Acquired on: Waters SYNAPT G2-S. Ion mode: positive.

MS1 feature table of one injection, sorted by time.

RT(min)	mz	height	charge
12.56	387.196	3.5e2	-
12.56	450.236	3.6e2	-
12.58	435.236	3.1e2	-
12.58	397.281	4.5e2	-
12.58	562.316	3.6e2	1
12.60	434.243	6.1e2	-
12.60	519.324	3.1e2	-
12.62	397.281	3.5e2	-
12.63	449.235	3.7e2	-
12.66	263.194	4.7e2	-
12.68	161.027	4.2e2	-
12.69	260.749	3.3e2	-
12.70	260.760	3.2e2	-
12.71	99.081	5.9e2	-
12.71	493.255	3.7e2	1
12.72	260.688	3.5e2	-
12.75	408.224	3.2e2	-
12.77	254.165	3.9e2	-
12.77	260.164	3.8e2	-
12.77	60.081	3.6e2	-
12.79	562.312	3.5e2	1
12.80	489.273	4.7e2	-
12.80	260.164	4.7e2	-
12.83	433.256	6.1e2	1
12.83	279.093	3.1e2	-
12.84	270.217	3.1e2	-
12.85	352.197	3.2e2	-
12.85	475.251	3.4e2	1
12.85	435.251	3.4e2	-
12.88	254.162	5.9e2	-
12.88	279.094	4.0e2	-
12.89	389.211	3.8e2	-
12.89	408.221	3.6e2	-
12.89	534.283	3.3e2	-
12.89	432.206	3.4e2	-
12.90	448.248	4.0e2	-
12.91	435.240	4.2e2	1
12.91	479.268	3.4e2	-
12.91	189.058	3.1e2	-
12.91	433.259	5.8e2	-
12.91	479.262	3.6e2	-
12.92	291.138	4.6e2	-
12.92	489.270	4.4e2	1
12.92	294.671	3.2e2	-
12.93	213.160	3.2e2	-
12.94	161.027	3.7e2	-
12.94	519.321	3.9e2	-
12.94	260.168	3.7e2	-
12.95	435.240	4.5e2	-
12.95	317.200	4.2e2	-
12.96	271.202	4.1e2	1
12.96	435.233	3.8e2	-
12.96	397.281	3.9e2	1
12.98	489.275	3.9e2	-
12.98	419.242	3.1e2	-
12.99	387.195	3.0e2	-
12.99	424.259	3.0e2	-
13.00	490.272	3.5e2	-
13.00	432.204	3.2e2	-
13.01	303.069	3.9e2	-
13.03	325.195	6.1e2	-
13.03	325.200	4.8e2	2
13.03	221.030	3.2e2	-
13.03	304.191	4.7e2	2
13.03	475.247	3.6e2	-
13.04	507.322	4.5e2	-
13.04	435.249	3.5e2	-
13.05	515.289	3.0e2	-
13.05	161.027	3.0e2	-
13.06	397.284	4.9e2	-
13.06	408.222	4.1e2	-
13.06	387.193	3.0e2	-
13.07	448.249	4.9e2	-
13.07	388.179	3.4e2	-
13.07	317.196	3.3e2	-
13.07	273.662	4.8e2	-
13.11	168.618	3.6e2	-
13.11	271.200	3.2e2	-
13.11	430.238	3.2e2	-
13.11	476.280	4.0e2	-
13.12	237.635	3.7e2	-
13.12	434.260	3.6e2	-
13.13	534.282	3.1e2	-
13.13	489.278	3.6e2	-
13.14	448.250	3.9e2	-
13.14	450.239	3.0e2	-
13.14	435.240	4.3e2	-
13.14	304.191	3.6e2	-
13.14	303.068	3.1e2	-
13.15	294.672	3.8e2	2
13.16	408.218	3.5e2	-
13.16	432.205	4.4e2	-
13.17	476.277	4.5e2	-
13.17	291.140	3.0e2	-
13.17	489.271	4.6e2	1
13.18	479.267	5.8e2	-
13.18	435.242	5.3e2	-
13.19	387.196	3.8e2	-
13.19	434.258	3.1e2	-
13.19	270.220	3.3e2	-
13.20	562.316	5.7e2	-
13.20	304.192	4.5e2	-
13.20	303.067	3.4e2	-
13.21	544.305	4.1e2	-
13.21	296.193	3.8e2	-
13.21	170.129	3.4e2	-
13.22	294.670	4.6e2	-
13.22	254.665	3.1e2	-
13.23	507.320	4.7e2	1
13.23	450.239	3.9e2	-
13.23	430.236	3.3e2	-
13.24	479.259	3.6e2	-
13.24	168.619	3.5e2	-
13.24	352.201	3.0e2	-
13.25	430.240	3.2e2	-
13.26	419.223	3.5e2	-
13.26	494.261	3.4e2	-
13.26	260.666	3.1e2	-
13.27	548.299	3.2e2	-
13.27	255.169	3.0e2	-
13.28	489.270	5.9e2	-
13.28	562.315	5.9e2	-
13.28	435.251	5.7e2	-
13.28	69.034	3.4e2	-
13.28	397.286	3.0e2	-
13.30	294.671	4.6e2	-
13.30	352.199	4.1e2	-
13.30	231.636	3.7e2	-
13.30	237.635	3.3e2	2
13.35	254.667	3.4e2	-
13.35	296.192	3.1e2	-
13.35	518.291	3.1e2	-
13.35	479.259	3.6e2	-
13.36	310.191	3.5e2	-
13.36	317.199	4.8e2	-
13.37	325.698	3.1e2	-
13.37	415.256	3.0e2	-
13.37	419.222	4.5e2	1
13.37	499.295	4.2e2	-
13.37	237.636	3.3e2	-
13.37	430.236	3.2e2	-
13.37	397.281	5.2e2	-
13.38	317.700	3.2e2	-
13.39	273.667	3.6e2	-
13.39	304.191	3.4e2	-
13.41	254.666	4.8e2	2
13.41	507.325	4.2e2	-
13.41	515.289	3.8e2	1
13.42	325.196	6.1e2	-
13.42	296.194	5.1e2	-
13.42	213.160	4.2e2	-
13.42	417.206	3.5e2	-
13.42	494.260	3.4e2	-
13.43	544.301	3.7e2	-
13.43	448.248	4.5e2	-
13.44	435.236	5.0e2	-
13.45	544.307	4.7e2	-
13.45	408.221	4.4e2	-
13.45	397.284	5.1e2	-
13.45	515.293	3.9e2	-
13.47	388.180	4.9e2	-
13.47	161.027	4.3e2	-
13.47	325.698	4.0e2	-
13.47	424.255	3.0e2	-
13.48	519.323	4.8e2	-
13.48	435.255	4.9e2	-
13.49	260.665	3.6e2	-
13.49	489.273	3.4e2	-
13.49	419.232	3.0e2	-
13.49	245.067	3.5e2	-
13.49	237.635	3.2e2	-
13.51	545.307	3.0e2	-
13.52	434.262	4.1e2	-
13.55	317.699	4.2e2	-
13.55	419.222	5.8e2	-
13.55	507.315	3.1e2	-
13.56	221.031	4.3e2	-
13.56	271.204	3.9e2	-
13.57	519.319	5.5e2	-
13.57	336.228	3.0e2	-
13.58	419.240	6.1e2	-
13.58	465.252	5.3e2	-
13.58	389.211	6.0e2	-
13.58	260.184	3.9e2	-
13.59	435.253	4.8e2	-
13.59	548.302	3.6e2	-
13.59	490.268	3.2e2	-
13.59	387.196	6.0e2	-
13.59	544.300	5.3e2	-
13.59	479.257	4.6e2	-
13.59	408.222	4.1e2	-
13.59	451.248	3.6e2	-
13.59	420.237	3.1e2	-
13.60	298.110	3.8e2	-
13.60	317.699	4.0e2	-
13.60	298.107	3.5e2	-
13.60	448.252	3.4e2	-
13.61	352.197	4.1e2	-
13.61	503.295	5.4e2	-
13.62	489.262	5.5e2	-
13.62	476.250	4.2e2	-
13.62	260.188	3.7e2	-
13.62	517.305	3.0e2	-
13.63	310.190	3.3e2	-
13.63	408.219	3.2e2	-
13.63	374.254	5.1e2	-
13.64	499.296	5.2e2	-
13.64	271.201	4.5e2	-
13.64	408.227	3.1e2	-
13.64	560.299	3.5e2	-
13.64	504.291	3.0e2	-
13.64	432.209	3.3e2	-
13.65	493.261	6.1e2	-
13.65	485.273	3.0e2	-
13.66	479.257	4.4e2	-
13.66	534.286	3.9e2	1
13.67	419.239	5.4e2	-
13.67	499.292	3.3e2	-
13.67	649.384	3.0e2	-
13.68	485.278	5.2e2	-
13.68	189.058	4.1e2	-
13.68	434.260	3.8e2	-
13.68	69.034	3.1e2	-
13.68	168.617	3.0e2	-
13.69	465.257	4.4e2	-
13.69	408.225	3.3e2	-
13.69	520.321	3.1e2	-
13.69	451.245	3.2e2	-
13.70	515.289	5.5e2	-
13.70	271.204	4.5e2	-
13.70	518.288	3.9e2	-
13.70	489.261	3.7e2	-
13.71	550.323	3.0e2	-
13.71	303.070	5.2e2	-
13.71	560.303	3.2e2	-
13.72	649.383	4.1e2	-
13.72	396.252	3.2e2	-
13.72	465.248	6.1e2	1
13.72	476.248	4.7e2	-
13.72	389.210	5.8e2	-
13.72	475.253	5.1e2	1
13.72	431.232	3.5e2	-
13.73	310.192	4.9e2	-
13.73	504.291	3.1e2	-
13.73	419.241	5.4e2	-
13.73	271.200	3.6e2	-
13.75	397.282	3.0e2	-
13.78	560.299	4.4e2	-
13.78	539.246	4.4e2	-
13.79	508.324	3.4e2	-
13.79	519.327	4.3e2	-
13.79	317.701	3.1e2	-
13.80	296.194	5.4e2	-
13.80	476.284	5.1e2	-
13.80	489.274	3.0e2	-
13.80	563.324	3.7e2	-
13.81	436.241	3.3e2	-
13.81	416.222	3.2e2	-
13.81	448.247	4.2e2	-
13.81	486.285	3.7e2	-
13.81	517.303	3.2e2	-
13.82	419.240	5.0e2	-
13.82	534.288	3.9e2	1
13.82	516.290	3.3e2	-
13.82	237.636	4.5e2	-
13.82	418.192	4.0e2	-
13.82	548.300	3.1e2	-
13.84	254.665	5.6e2	-
13.84	389.214	4.3e2	-
13.85	310.192	4.1e2	-
13.85	503.296	3.8e2	-
13.85	161.028	3.0e2	-
13.86	325.697	3.2e2	-
13.86	231.635	4.7e2	2
13.87	550.315	3.8e2	-
13.87	436.245	3.7e2	-
13.87	480.263	3.1e2	-
13.87	548.297	3.1e2	-
13.87	461.233	3.1e2	-
13.88	69.034	3.8e2	-
13.88	539.246	3.9e2	-
13.88	633.389	3.4e2	-
13.89	294.669	3.8e2	-
13.89	515.289	5.8e2	-
13.89	560.302	4.9e2	1
13.89	271.202	4.0e2	-
13.89	388.199	3.4e2	-
13.89	298.108	3.2e2	-
13.89	423.297	3.0e2	-
13.91	420.227	3.0e2	-
13.91	418.190	3.9e2	-
13.91	189.058	3.7e2	-
13.91	518.289	4.1e2	-
13.92	620.302	4.6e2	1
13.92	530.292	3.4e2	-
13.92	563.323	4.1e2	-
13.92	271.203	4.0e2	-
13.92	550.310	3.8e2	-
13.92	539.242	3.2e2	1
13.93	225.160	3.2e2	-
13.94	490.268	4.5e2	-
13.94	436.238	4.5e2	-
13.94	435.231	6.1e2	-
13.95	545.307	4.4e2	-
13.95	255.171	3.4e2	-
13.96	508.324	4.0e2	-
13.97	563.325	5.5e2	-
13.97	461.233	3.5e2	-
13.97	279.094	4.6e2	-
13.97	665.312	3.1e2	-
14.00	451.245	3.0e2	-
14.01	371.197	3.3e2	-
14.01	490.263	4.7e2	1
14.01	451.249	3.8e2	-
14.01	369.286	3.5e2	-
14.01	564.331	3.0e2	-
14.01	477.185	3.0e2	-
14.02	620.306	5.1e2	-
14.02	520.325	4.8e2	-
14.02	352.197	4.4e2	-
14.02	317.698	5.0e2	-
14.02	408.223	3.1e2	-
14.03	550.320	4.1e2	-
14.03	296.692	3.5e2	-
14.03	564.324	3.1e2	-
14.03	69.034	3.0e2	-
14.03	310.191	4.6e2	-
14.03	303.069	4.8e2	-
14.04	340.224	3.8e2	-
14.04	436.254	3.0e2	-
14.04	310.692	3.0e2	-
14.04	303.071	4.6e2	-
14.05	480.267	5.9e2	-
14.05	294.673	3.0e2	-
14.05	633.386	3.9e2	-
14.05	504.290	3.7e2	-
14.05	649.381	3.1e2	1
14.05	499.298	5.5e2	-
14.06	500.291	3.8e2	-
14.06	548.300	4.4e2	-
14.06	432.201	5.0e2	-
14.06	539.249	4.2e2	-
14.06	294.693	3.7e2	-
14.07	418.190	4.5e2	-
14.07	493.258	4.0e2	-
14.07	436.255	3.9e2	-
14.07	486.276	3.7e2	-
14.07	564.314	3.4e2	-
14.08	434.261	5.1e2	-
14.08	545.302	3.9e2	-
14.08	476.276	4.5e2	-
14.08	448.247	3.8e2	-
14.08	436.245	3.1e2	-
14.09	433.206	3.9e2	-
14.09	518.289	3.3e2	-
14.10	161.027	3.6e2	-
14.10	472.288	3.6e2	-
14.11	433.168	4.1e2	-
14.11	451.251	3.0e2	-
14.11	561.303	3.0e2	-
14.11	432.178	4.1e2	-
14.11	564.330	3.3e2	-
14.11	477.188	3.2e2	-
14.12	444.253	3.1e2	-
14.12	520.335	4.2e2	-
14.12	423.254	3.4e2	-
14.12	111.092	3.3e2	-
14.12	533.289	3.2e2	-
14.13	436.248	5.2e2	-
14.13	431.240	3.5e2	-
14.14	310.188	3.6e2	-
14.14	279.094	3.3e2	-
14.14	620.309	5.1e2	-
14.15	530.289	3.9e2	-
14.15	516.271	3.4e2	-
14.15	433.204	3.3e2	-
14.15	294.221	3.9e2	-
14.15	389.182	5.3e2	-
14.16	561.302	4.1e2	-
14.16	336.228	3.3e2	-
14.16	490.262	4.5e2	-
14.17	359.164	3.6e2	-
14.17	140.002	3.0e2	-
14.18	419.216	3.4e2	-
14.18	449.231	4.4e2	-
14.19	369.285	3.3e2	-
14.19	465.255	5.1e2	-
14.19	372.242	4.1e2	-
14.19	279.094	3.5e2	-
14.19	486.285	4.9e2	-
14.19	351.240	3.8e2	-
14.20	517.305	3.9e2	1
14.20	588.380	3.7e2	-
14.20	298.109	3.4e2	-
14.20	310.188	3.1e2	-
14.23	548.298	4.4e2	-
14.23	418.193	3.1e2	-
14.23	389.181	5.9e2	-
14.23	330.225	4.0e2	-
14.23	313.213	3.2e2	-
